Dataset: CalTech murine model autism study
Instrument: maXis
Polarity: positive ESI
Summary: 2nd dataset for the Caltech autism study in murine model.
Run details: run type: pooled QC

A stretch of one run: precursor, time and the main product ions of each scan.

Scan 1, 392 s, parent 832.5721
big peaks (above 25% of base peak):
299.258 437.194 438.196 440.276
mid-size peaks (5-25%):
86.096 243.221 300.263 390.098 441.283 488.742

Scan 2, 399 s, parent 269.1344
big peaks (above 25% of base peak):
125.138 135.080 188.930 213.954 226.939 227.081 228.979 230.957 244.956
mid-size peaks (5-25%):
173.125

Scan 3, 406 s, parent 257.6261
big peaks (above 25% of base peak):
118.920 136.931 144.052 154.943 172.948 189.107 190.963 210.966 213.956 228.983

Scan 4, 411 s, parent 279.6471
big peaks (above 25% of base peak):
81.075 86.096 124.996 136.933 181.030 184.072 233.179 240.102 241.098 256.147

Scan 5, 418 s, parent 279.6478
big peaks (above 25% of base peak):
104.108 112.990 118.921 180.958 184.072 198.967 216.980 228.980 240.099
mid-size peaks (5-25%):
190.960

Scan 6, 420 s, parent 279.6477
big peaks (above 25% of base peak):
104.106 112.990 124.996 136.932 184.072 198.971 228.976 240.101
mid-size peaks (5-25%):
86.095 167.044

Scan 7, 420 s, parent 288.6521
big peaks (above 25% of base peak):
184.074 240.101 256.004
mid-size peaks (5-25%):
173.017 214.945 240.954 261.098 270.271 273.169 274.016

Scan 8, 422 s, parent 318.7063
big peaks (above 25% of base peak):
307.197 307.700 316.201
mid-size peaks (5-25%):
230.154 239.156 248.166 266.171 282.143 304.701 316.706

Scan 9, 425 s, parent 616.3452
big peaks (above 25% of base peak):
140.069 286.067 616.349
mid-size peaks (5-25%):
98.985 127.048 184.036 188.094 605.267 613.228 613.418

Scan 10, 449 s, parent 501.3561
big peaks (above 25% of base peak):
501.354
mid-size peaks (5-25%):
459.247 498.389 499.290 499.366
small peaks (below 5%):
95.086 126.027 133.100 459.374 498.340

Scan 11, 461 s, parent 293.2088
big peaks (above 25% of base peak):
293.210
mid-size peaks (5-25%):
149.010 158.940 177.169 190.920 231.190 265.133 271.985 272.124 278.241

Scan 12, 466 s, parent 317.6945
big peaks (above 25% of base peak):
127.100 197.076 225.146 247.155 265.145 301.126 303.683 306.192 307.195 315.193
